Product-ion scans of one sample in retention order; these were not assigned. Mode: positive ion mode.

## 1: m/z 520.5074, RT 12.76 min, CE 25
ms2 = [(83.086, 6), (95.086, 7), (97.101, 8), (121.101, 7), (252.268, 8), (264.268, 80), (280.263, 34), (282.279, 12), (502.497, 100), (520.508, 83)]

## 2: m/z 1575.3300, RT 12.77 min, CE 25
ms2 = [(86.097, 3), (104.107, 2), (125.000, 2), (184.073, 100), (185.076, 6), (198.089, 1), (787.667, 5), (788.671, 5), (1575.327, 2)]

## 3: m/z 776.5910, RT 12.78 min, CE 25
ms2 = [(146.982, 13), (184.073, 30), (185.076, 6), (186.077, 2), (612.607, 3), (630.618, 1), (652.599, 100), (776.591, 58)]

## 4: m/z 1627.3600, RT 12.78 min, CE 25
ms2 = [(86.097, 4), (104.107, 2), (125.000, 2), (184.073, 100), (185.077, 6), (198.089, 1), (813.683, 4), (814.686, 4), (1627.358, 1)]

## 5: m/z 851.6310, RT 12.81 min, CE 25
ms2 = [(86.097, 11), (104.107, 2), (125.000, 2), (162.955, 16), (184.073, 100), (185.077, 12), (668.573, 5), (792.565, 28)]

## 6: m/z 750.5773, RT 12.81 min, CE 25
ms2 = [(146.982, 14), (184.073, 8), (185.076, 2), (586.591, 3), (604.602, 2), (626.583, 100), (750.575, 63)]

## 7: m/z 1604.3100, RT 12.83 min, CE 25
ms2 = [(86.097, 4), (104.107, 2), (184.073, 100), (185.076, 8), (198.088, 2), (787.667, 2), (788.669, 2), (816.646, 4), (817.650, 4), (1604.308, 3)]

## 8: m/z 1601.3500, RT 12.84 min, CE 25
ms2 = [(86.097, 3), (104.107, 2), (125.000, 2), (184.073, 100), (185.077, 6), (787.667, 2), (788.669, 2), (813.682, 2), (814.686, 2), (1601.344, 1)]

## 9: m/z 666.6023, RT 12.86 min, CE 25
ms2 = [(280.263, 29), (298.274, 19), (316.285, 23), (422.398, 36), (497.270, 18), (498.269, 20), (542.489, 20), (554.334, 21), (625.442, 21), (648.627, 100)]

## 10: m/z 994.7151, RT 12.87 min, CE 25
ms2 = [(184.073, 1), (832.662, 1), (994.713, 100)]

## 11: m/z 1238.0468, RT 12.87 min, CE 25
ms2 = [(86.097, 2), (104.107, 2), (146.982, 1), (184.073, 7), (339.289, 2), (617.510, 55), (643.526, 100), (644.530, 2), (776.590, 2), (777.596, 1)]

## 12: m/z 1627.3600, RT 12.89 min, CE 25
ms2 = [(86.097, 4), (104.107, 2), (125.000, 2), (184.073, 100), (185.076, 6), (198.089, 1), (813.682, 5), (814.685, 5), (1627.362, 2)]

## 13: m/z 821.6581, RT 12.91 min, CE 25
ms2 = [(86.097, 5), (104.107, 1), (125.000, 2), (146.981, 2), (184.073, 100), (185.076, 12), (638.582, 4), (762.567, 4), (821.662, 14)]

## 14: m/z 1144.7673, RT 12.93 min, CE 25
ms2 = [(982.714, 10), (1144.766, 100)]

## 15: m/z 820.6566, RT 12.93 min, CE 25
ms2 = [(86.097, 5), (104.107, 1), (125.000, 2), (146.981, 1), (184.073, 100), (185.076, 2), (186.077, 2), (415.320, 2), (761.543, 2), (820.659, 18)]

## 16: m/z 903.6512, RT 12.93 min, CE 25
ms2 = [(86.097, 17), (104.107, 4), (146.981, 11), (184.073, 24), (292.040, 5), (622.593, 4), (652.599, 100), (776.591, 97), (835.665, 97), (903.648, 14)]

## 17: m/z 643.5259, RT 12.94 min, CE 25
ms2 = [(305.244, 1), (339.290, 2), (361.271, 2), (643.524, 100)]

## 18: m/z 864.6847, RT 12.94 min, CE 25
ms2 = [(81.070, 2), (86.097, 27), (95.086, 2), (146.982, 83), (184.073, 100), (467.255, 2), (659.596, 28), (681.578, 92), (682.582, 2), (805.570, 65)]

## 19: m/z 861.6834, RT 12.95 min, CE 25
ms2 = [(86.097, 17), (104.107, 1), (146.982, 12), (184.073, 7), (638.619, 3), (652.603, 2), (656.624, 2), (678.615, 100), (802.605, 79), (861.680, 49)]

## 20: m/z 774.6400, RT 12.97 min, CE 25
ms2 = [(86.097, 3), (95.086, 1), (125.000, 1), (184.073, 100), (185.076, 2), (633.580, 25), (774.646, 5)]

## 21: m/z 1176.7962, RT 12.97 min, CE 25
ms2 = [(184.073, 1), (527.157, 1), (1014.741, 10), (1176.794, 100)]

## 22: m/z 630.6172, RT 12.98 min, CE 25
ms2 = [(81.070, 4), (95.086, 4), (252.268, 9), (262.252, 35), (264.268, 100), (280.263, 6), (282.279, 16), (390.372, 8), (612.607, 60), (630.623, 54)]

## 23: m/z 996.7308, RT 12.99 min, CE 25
ms2 = [(184.073, 6), (996.729, 100)]

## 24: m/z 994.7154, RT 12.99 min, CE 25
ms2 = [(86.097, 1), (184.073, 1), (305.980, 1), (698.367, 1), (832.659, 1), (926.619, 1), (994.714, 100)]

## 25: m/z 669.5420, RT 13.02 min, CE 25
ms2 = [(264.269, 1), (265.271, 1), (282.279, 2), (283.282, 1), (300.290, 2), (301.294, 1), (361.271, 1), (633.633, 1), (651.646, 9), (669.540, 100)]

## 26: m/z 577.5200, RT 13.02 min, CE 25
ms2 = [(95.086, 5), (236.237, 16), (237.240, 11), (252.268, 11), (253.272, 8), (264.268, 100), (265.272, 91), (282.279, 16), (283.282, 15), (559.563, 8)]

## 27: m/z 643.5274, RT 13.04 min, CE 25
ms2 = [(643.587, 100)]

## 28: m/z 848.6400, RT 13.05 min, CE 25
ms2 = [(86.097, 1), (146.982, 1), (184.073, 11), (185.076, 1), (490.360, 1), (549.488, 1), (663.625, 1), (665.583, 1), (789.575, 2), (848.638, 100)]

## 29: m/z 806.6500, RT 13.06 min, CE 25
ms2 = [(146.981, 1), (184.073, 9), (185.076, 1), (387.288, 2), (420.322, 1), (806.646, 100)]

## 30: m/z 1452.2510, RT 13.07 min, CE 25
ms2 = [(806.649, 2), (832.662, 100), (833.664, 1)]

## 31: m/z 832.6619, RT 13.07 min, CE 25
ms2 = [(832.661, 100)]

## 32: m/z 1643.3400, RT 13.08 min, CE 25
ms2 = [(184.073, 1), (832.662, 99), (833.665, 100)]

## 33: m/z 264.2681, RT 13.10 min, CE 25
ms2 = [(82.066, 1), (264.268, 100)]

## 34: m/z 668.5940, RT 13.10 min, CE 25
ms2 = [(668.594, 100)]

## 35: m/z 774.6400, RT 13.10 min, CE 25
ms2 = [(81.070, 4), (83.086, 4), (86.097, 3), (95.086, 6), (97.101, 4), (109.101, 4), (184.073, 93), (265.252, 3), (633.580, 100), (774.635, 5)]

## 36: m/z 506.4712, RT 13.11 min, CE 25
ms2 = [(435.380, 1), (506.471, 100)]

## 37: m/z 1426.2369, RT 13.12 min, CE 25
ms2 = [(239.095, 1), (806.645, 21), (832.662, 100), (833.670, 1), (1379.821, 1)]

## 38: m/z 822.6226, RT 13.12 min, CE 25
ms2 = [(120.966, 4), (164.008, 10), (184.073, 19), (264.268, 3), (292.299, 5), (659.596, 5), (681.578, 8), (763.560, 6), (779.554, 4), (822.619, 100)]

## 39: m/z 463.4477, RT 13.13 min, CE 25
ms2 = [(407.383, 1), (463.447, 100)]

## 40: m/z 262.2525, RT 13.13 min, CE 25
ms2 = [(82.066, 2), (262.252, 100)]

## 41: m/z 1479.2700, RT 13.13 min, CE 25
ms2 = [(184.074, 1), (186.076, 1), (204.085, 2), (264.268, 2), (832.662, 84), (833.665, 100)]

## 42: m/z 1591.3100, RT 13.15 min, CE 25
ms2 = [(184.073, 6), (806.646, 97), (807.650, 100)]

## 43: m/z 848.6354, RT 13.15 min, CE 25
ms2 = [(86.097, 3), (146.981, 3), (164.008, 3), (184.073, 44), (185.076, 5), (186.077, 2), (663.616, 2), (707.590, 4), (789.575, 5), (848.636, 100)]

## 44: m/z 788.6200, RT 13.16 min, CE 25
ms2 = [(86.097, 3), (125.000, 2), (184.073, 100), (185.077, 5), (788.627, 3)]

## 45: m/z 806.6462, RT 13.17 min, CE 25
ms2 = [(806.646, 100)]

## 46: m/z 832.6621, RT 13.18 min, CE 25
ms2 = [(184.073, 3), (832.661, 100)]

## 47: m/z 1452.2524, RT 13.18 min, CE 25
ms2 = [(806.646, 100), (807.647, 1), (832.662, 9)]

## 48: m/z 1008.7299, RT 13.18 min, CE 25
ms2 = [(846.672, 1), (1008.729, 100)]

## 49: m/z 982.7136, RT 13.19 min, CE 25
ms2 = [(820.661, 1), (982.713, 100)]

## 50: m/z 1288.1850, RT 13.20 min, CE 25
ms2 = [(642.578, 58), (668.594, 100)]

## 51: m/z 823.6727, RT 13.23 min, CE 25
ms2 = [(86.097, 21), (146.982, 30), (164.008, 4), (184.073, 6), (600.607, 2), (618.596, 4), (640.599, 97), (682.582, 3), (763.560, 2), (764.586, 100)]

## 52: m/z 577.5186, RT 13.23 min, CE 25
ms2 = [(81.070, 14), (83.086, 14), (85.102, 8), (95.086, 20), (97.101, 10), (109.101, 14), (135.117, 7), (236.237, 10), (264.268, 8), (577.515, 100)]

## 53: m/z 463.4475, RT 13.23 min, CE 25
ms2 = [(363.790, 1), (381.799, 1), (407.383, 1), (433.328, 1), (463.447, 100)]

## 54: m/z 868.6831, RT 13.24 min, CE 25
ms2 = [(86.097, 9), (125.000, 1), (146.982, 13), (184.073, 100), (207.998, 3), (464.340, 4), (663.606, 3), (685.590, 2), (809.580, 30)]

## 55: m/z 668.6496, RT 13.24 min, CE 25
ms2 = [(264.268, 26), (282.279, 42), (300.289, 35), (311.294, 11), (318.300, 16), (368.388, 10), (384.383, 12), (632.631, 13), (650.644, 100)]

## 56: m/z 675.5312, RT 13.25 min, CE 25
ms2 = [(81.070, 1), (83.086, 1), (95.085, 1), (97.101, 1), (109.101, 1), (184.073, 2), (675.525, 100)]

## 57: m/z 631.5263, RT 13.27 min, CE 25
ms2 = [(250.252, 9), (262.252, 100), (263.256, 76), (264.268, 47), (265.272, 35), (280.263, 17), (281.267, 12), (282.279, 8), (613.609, 24), (631.525, 75)]

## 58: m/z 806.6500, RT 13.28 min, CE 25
ms2 = [(86.097, 1), (146.982, 1), (184.073, 14), (185.077, 1), (186.077, 1), (623.496, 1), (806.646, 100)]

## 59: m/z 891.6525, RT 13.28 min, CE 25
ms2 = [(86.097, 19), (146.982, 18), (184.073, 22), (292.040, 6), (640.599, 84), (708.598, 12), (764.591, 100), (823.663, 94), (832.585, 8), (891.648, 24)]

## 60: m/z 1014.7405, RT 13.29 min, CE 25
ms2 = [(104.107, 1), (184.073, 1), (832.667, 1), (1014.740, 100)]

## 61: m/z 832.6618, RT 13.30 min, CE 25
ms2 = [(184.073, 5), (185.076, 1), (385.273, 3), (448.352, 1), (832.661, 100)]

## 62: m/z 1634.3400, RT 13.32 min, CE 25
ms2 = [(86.097, 34), (104.107, 7), (146.982, 21), (184.073, 81), (640.599, 83), (641.603, 60), (764.590, 97), (765.593, 88), (823.662, 100), (824.667, 97)]

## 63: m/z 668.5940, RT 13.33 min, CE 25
ms2 = [(264.268, 1), (282.279, 1), (300.290, 2), (311.293, 1), (318.300, 1), (384.382, 1), (632.630, 1), (650.645, 4), (668.591, 100)]

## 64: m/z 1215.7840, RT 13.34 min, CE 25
ms2 = [(184.073, 1), (261.029, 1), (279.039, 1), (464.108, 1), (654.424, 1), (1012.701, 2), (1215.783, 100)]

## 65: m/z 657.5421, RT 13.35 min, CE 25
ms2 = [(265.270, 1), (339.287, 1), (353.301, 1), (361.269, 1), (439.378, 1), (440.379, 1), (657.537, 100)]

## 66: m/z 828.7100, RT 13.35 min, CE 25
ms2 = [(86.097, 3), (125.000, 2), (184.073, 100), (185.076, 11)]

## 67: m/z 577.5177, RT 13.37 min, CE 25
ms2 = [(81.070, 14), (83.086, 13), (85.102, 8), (95.086, 20), (97.101, 12), (109.101, 13), (121.101, 7), (239.236, 7), (265.249, 8), (577.516, 100)]

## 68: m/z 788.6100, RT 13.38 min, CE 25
ms2 = [(86.097, 3), (125.000, 1), (184.073, 100), (185.077, 4), (647.596, 1), (788.617, 5)]

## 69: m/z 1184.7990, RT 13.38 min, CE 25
ms2 = [(1022.745, 10), (1184.798, 100)]

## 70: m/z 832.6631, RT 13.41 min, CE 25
ms2 = [(86.097, 1), (184.073, 14), (185.077, 2), (385.273, 6), (448.354, 2), (832.661, 100)]

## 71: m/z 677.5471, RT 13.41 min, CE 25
ms2 = [(184.073, 1), (264.267, 1), (265.271, 1), (292.299, 1), (293.302, 1), (677.545, 100)]

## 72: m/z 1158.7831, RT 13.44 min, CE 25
ms2 = [(996.729, 11), (1158.781, 100)]

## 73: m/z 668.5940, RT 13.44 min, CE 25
ms2 = [(650.639, 2), (668.593, 100)]

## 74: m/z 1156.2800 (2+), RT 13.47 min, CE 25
ms2 = [(264.268, 75), (279.038, 15), (423.079, 24), (506.851, 45), (507.353, 25), (632.632, 34), (633.636, 19), (654.425, 15), (1075.250, 27), (1156.278, 100)]

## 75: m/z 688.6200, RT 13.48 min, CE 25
ms2 = [(688.620, 100)]

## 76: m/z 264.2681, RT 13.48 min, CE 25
ms2 = [(82.065, 1), (264.268, 100)]

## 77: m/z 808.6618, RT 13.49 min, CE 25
ms2 = [(146.982, 1), (184.073, 4), (625.513, 1), (749.508, 1), (808.662, 100)]

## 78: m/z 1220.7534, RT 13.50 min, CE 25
ms2 = [(261.028, 32), (279.038, 59), (321.050, 18), (423.080, 100), (492.372, 15), (654.425, 55), (806.385, 16), (1012.701, 11), (1160.794, 15), (1174.749, 71)]

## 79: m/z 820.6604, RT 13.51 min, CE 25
ms2 = [(86.097, 1), (184.073, 18), (264.269, 1), (521.453, 1), (820.662, 100)]

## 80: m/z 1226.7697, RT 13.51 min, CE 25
ms2 = [(285.042, 2), (327.053, 2), (816.670, 2), (838.652, 2), (996.726, 5), (1018.701, 1), (1023.750, 2), (1158.783, 100), (1159.783, 2), (1180.763, 8)]

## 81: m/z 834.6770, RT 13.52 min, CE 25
ms2 = [(184.073, 6), (239.094, 12), (299.061, 16), (300.062, 7), (301.059, 8), (355.069, 24), (356.070, 15), (357.067, 19), (359.027, 6), (834.677, 100)]

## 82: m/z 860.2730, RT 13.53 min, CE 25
ms2 = [(86.097, 7), (95.086, 3), (97.101, 3), (162.955, 5), (184.073, 100), (207.998, 3), (340.672, 2), (675.628, 34), (801.552, 14), (802.562, 5)]

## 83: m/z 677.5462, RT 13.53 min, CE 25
ms2 = [(659.651, 1), (677.547, 100)]

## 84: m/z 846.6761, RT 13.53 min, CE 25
ms2 = [(86.097, 1), (184.073, 24), (661.611, 2), (666.626, 1), (787.585, 1), (846.677, 100)]

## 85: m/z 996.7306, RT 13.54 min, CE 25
ms2 = [(184.073, 1), (365.104, 1), (813.664, 1), (834.678, 1), (996.729, 100)]

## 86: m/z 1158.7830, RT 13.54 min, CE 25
ms2 = [(996.730, 10), (1158.782, 100)]

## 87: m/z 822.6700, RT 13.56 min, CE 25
ms2 = [(86.097, 3), (125.000, 2), (146.981, 1), (184.073, 100), (763.560, 1), (822.670, 9)]

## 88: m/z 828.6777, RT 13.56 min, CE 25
ms2 = [(86.097, 3), (125.000, 2), (184.073, 100), (185.077, 4), (828.676, 4)]

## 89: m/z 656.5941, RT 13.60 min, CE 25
ms2 = [(656.593, 100)]

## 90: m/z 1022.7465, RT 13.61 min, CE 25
ms2 = [(184.073, 1), (860.694, 1), (1022.744, 100)]

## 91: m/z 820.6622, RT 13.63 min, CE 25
ms2 = [(184.073, 1), (820.661, 100)]

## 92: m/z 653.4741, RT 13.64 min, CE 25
ms2 = [(236.237, 1), (250.252, 3), (264.267, 1), (513.317, 2), (590.586, 1), (591.587, 1), (635.649, 1), (653.470, 100)]

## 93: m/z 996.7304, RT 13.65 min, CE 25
ms2 = [(834.678, 2), (996.728, 100)]

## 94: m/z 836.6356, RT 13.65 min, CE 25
ms2 = [(86.097, 2), (146.981, 4), (164.008, 1), (184.073, 5), (651.533, 1), (652.605, 1), (653.606, 9), (654.610, 1), (777.592, 9), (836.636, 100)]

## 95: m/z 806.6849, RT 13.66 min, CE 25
ms2 = [(164.008, 11), (184.073, 45), (262.252, 12), (264.268, 100), (278.284, 32), (282.279, 9), (626.622, 14), (628.638, 8), (763.560, 12), (806.673, 39)]

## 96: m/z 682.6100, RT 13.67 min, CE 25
ms2 = [(383.314, 1), (682.609, 100)]

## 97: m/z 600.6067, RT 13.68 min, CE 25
ms2 = [(250.252, 18), (263.256, 1), (264.268, 100), (278.283, 2), (354.373, 2), (600.606, 15)]

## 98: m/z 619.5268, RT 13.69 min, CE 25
ms2 = [(250.253, 13), (251.256, 9), (252.268, 7), (253.271, 4), (264.268, 60), (265.271, 48), (282.279, 10), (283.282, 8), (601.610, 6), (619.524, 100)]

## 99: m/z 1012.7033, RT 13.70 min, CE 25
ms2 = [(184.073, 2), (261.028, 2), (279.038, 3), (321.049, 1), (492.373, 1), (654.426, 2), (1012.703, 100)]

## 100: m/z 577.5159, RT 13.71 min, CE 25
ms2 = [(81.070, 1), (83.086, 1), (95.086, 2), (97.101, 1), (109.101, 1), (121.101, 1), (135.116, 1), (239.237, 1), (265.253, 1), (577.515, 100)]

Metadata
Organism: Homo sapiens
Acquired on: ABI Sciex 6600 TripleTOF
Genotype: wild type
Material: Cultured cells
Strain: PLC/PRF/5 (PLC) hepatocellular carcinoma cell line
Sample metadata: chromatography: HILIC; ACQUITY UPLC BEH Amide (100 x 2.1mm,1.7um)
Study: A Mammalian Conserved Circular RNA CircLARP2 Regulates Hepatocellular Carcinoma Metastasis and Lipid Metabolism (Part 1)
